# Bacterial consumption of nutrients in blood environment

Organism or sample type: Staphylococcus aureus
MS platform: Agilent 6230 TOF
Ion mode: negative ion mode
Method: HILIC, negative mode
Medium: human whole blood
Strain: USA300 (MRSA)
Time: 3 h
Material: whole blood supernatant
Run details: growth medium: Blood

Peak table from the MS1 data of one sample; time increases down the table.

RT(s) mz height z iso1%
10 214.921 1.1e4 - -
10 215.023 7.6e3 - -
10 214.952 6.9e3 - -
11 267.112 1.3e4 - -
12 201.042 8.8e3 - -
17 176.976 8.0e3 - -
18 267.117 1.4e4 - -
18 203.961 6.6e3 - -
19 353.209 1.1e4 - -
21 295.126 7.5e3 - -
22 309.986 6.5e3 - -
23 211.943 1.9e4 - -
23 183.028 1.0e4 - -
24 242.095 9.0e3 - -
24 214.008 7.2e3 - -
24 117.016 6.3e3 - -
25 203.046 6.3e3 - -
26 454.111 6.2e3 - -
27 133.946 2.1e4 - -
27 267.112 1.2e4 - -
27 282.971 8.0e3 - -
27 295.111 7.0e3 - -
28 133.921 2.4e4 - -
28 309.154 1.0e4 - -
28 248.042 6.5e3 - -
29 204.972 1.0e4 - -
29 174.963 8.7e3 - -
29 173.039 6.4e3 - -
29 301.078 6.3e3 - -
30 211.938 2.2e4 - -
30 248.039 7.6e3 - -
30 162.967 7.5e3 - -
33 270.904 9.2e3 - -
33 362.939 7.6e3 - -
35 166.016 6.2e3 - -
37 288.923 7.5e3 - -
37 329.155 6.3e3 - -
37 365.142 6.1e3 - -
38 211.942 2.0e4 - -
38 412.143 6.6e3 - -
38 236.957 6.6e3 - -
39 238.892 9.9e3 - -
40 118.930 7.1e3 - -
40 222.900 6.8e3 - -
40 460.327 6.3e3 - -
42 400.946 1.6e4 - -
43 401.945 3.7e4 - -
43 887.491 3.5e4 1 66
43 723.532 3.1e4 1 49
43 751.564 1.1e4 - -
44 455.052 3.5e4 - -
44 190.990 2.7e4 - -
44 218.996 2.7e4 - -
44 606.998 1.9e4 - -
44 468.055 1.6e4 - -
44 344.977 1.6e4 - -
44 259.003 1.6e4 - -
44 1124.004 1.4e4 - -
44 450.074 1.4e4 - -
44 535.179 1.3e4 - -
44 240.983 1.3e4 - -
44 454.960 1.1e4 - -
44 516.170 1.1e4 - -
44 238.997 9.9e3 - -
44 308.840 9.5e3 - -
44 293.035 8.9e3 - -
44 256.998 8.3e3 - -
44 403.944 8.1e3 - -
44 515.151 7.3e3 - -
44 420.071 6.1e3 - -
45 382.987 3.5e4 1 20
45 473.001 3.1e4 - -
45 57.976 2.8e4 - -
45 201.018 2.7e4 - -
45 373.939 2.4e4 - -
45 266.887 2.2e4 - -
45 79.957 2.0e4 - -
45 264.889 1.9e4 - -
45 247.039 1.8e4 - -
45 348.955 1.8e4 - -
45 462.088 1.8e4 1 40
45 310.837 1.7e4 - -
45 286.931 1.7e4 - -
45 264.926 1.7e4 - -
45 812.040 1.5e4 - -
45 807.081 1.4e4 - -
45 448.107 1.4e4 - -
45 622.975 1.1e4 - -
45 312.836 1.1e4 - -
45 286.978 9.9e3 - -
45 816.995 9.5e3 - -
45 243.009 9.0e3 - -
45 837.036 8.0e3 - -
45 802.129 7.8e3 - -
45 828.015 7.4e3 - -
45 832.973 7.2e3 - -
45 546.195 6.6e3 - -
45 832.082 6.2e3 - -
46 455.245 3.5e4 1 32
46 231.007 2.9e4 - -
46 427.213 2.8e4 1 29
46 246.981 2.5e4 - -
46 214.002 2.3e4 - -
46 246.004 1.9e4 - -
46 491.277 1.7e4 - -
46 471.241 1.6e4 - -
46 353.090 1.4e4 - -
46 479.282 1.4e4 - -
46 276.000 1.2e4 - -
46 1021.616 1.1e4 - -
46 469.228 1.1e4 - -
46 293.176 1.0e4 - -
46 441.020 9.4e3 - -
46 226.016 9.2e3 - -
46 631.993 8.7e3 - -
46 274.004 8.4e3 - -
46 453.226 8.3e3 - -
46 458.989 8.3e3 - -
46 425.007 8.2e3 - -
46 314.722 8.0e3 - -
46 435.041 7.0e3 - -
46 481.293 6.7e3 - -
46 443.017 6.3e3 - -
46 446.993 6.2e3 - -
47 371.185 2.4e4 - -
47 345.970 1.6e4 - -
47 547.181 1.6e4 1 52
47 261.007 1.5e4 - -
47 232.008 1.3e4 - -
47 481.990 1.1e4 - -
47 301.766 1.1e4 - -
47 413.200 1.0e4 - -
47 260.020 9.8e3 - -
47 418.034 9.5e3 - -
47 192.913 9.2e3 - -
47 275.017 9.1e3 - -
47 198.812 8.5e3 - -
47 399.195 7.8e3 - -
47 535.302 7.4e3 - -
47 493.285 6.5e3 - -
48 498.927 2.8e4 - -
48 445.894 1.9e4 - -
48 443.897 1.6e4 - -
48 194.912 7.6e3 - -
48 464.089 6.8e3 - -
48 483.001 6.5e3 - -
49 208.975 1.8e4 - -
49 249.962 1.5e4 - -
49 483.993 1.0e4 - -
49 116.924 8.9e3 - -
49 534.174 8.8e3 - -
49 200.813 8.8e3 - -
49 260.939 8.4e3 - -
49 514.899 8.0e3 - -
49 248.036 7.4e3 - -
49 513.999 7.1e3 - -
49 716.279 7.0e3 - -
49 500.910 6.7e3 - -
49 491.842 6.7e3 - -
49 268.884 6.4e3 - -
50 341.033 2.9e4 - -
50 143.911 2.5e4 - -
50 433.061 1.5e4 - -
50 499.996 1.3e4 - -
50 489.842 1.1e4 - -
50 408.969 1.0e4 - -
50 722.264 9.7e3 - -
50 316.040 8.7e3 - -
50 532.172 7.9e3 - -
50 182.837 7.8e3 - -
50 523.147 7.4e3 - -
50 487.844 7.3e3 - -
50 414.071 6.4e3 - -
51 285.706 3.1e4 - -
51 201.806 2.9e4 - -
51 245.755 2.8e4 - -
51 287.703 2.5e4 - -
51 378.031 2.5e4 1 26
51 218.788 2.3e4 - -
51 303.679 2.1e4 - -
51 301.681 1.8e4 - -
51 349.998 1.6e4 - -
51 216.790 1.5e4 - -
51 649.343 1.5e4 - -
51 331.653 1.4e4 - -
51 284.987 1.4e4 - -
51 283.709 1.3e4 - -
51 329.656 1.3e4 - -
51 484.081 1.2e4 - -
51 562.212 1.2e4 - -
51 296.686 1.1e4 - -
51 289.700 1.1e4 - -
51 294.687 1.1e4 - -
51 402.017 1.0e4 - -
51 305.678 9.7e3 - -
51 557.183 8.9e3 - -
51 262.741 8.9e3 - -
51 347.971 6.8e3 - -
52 141.914 2.8e4 - -
52 346.973 2.1e4 - -
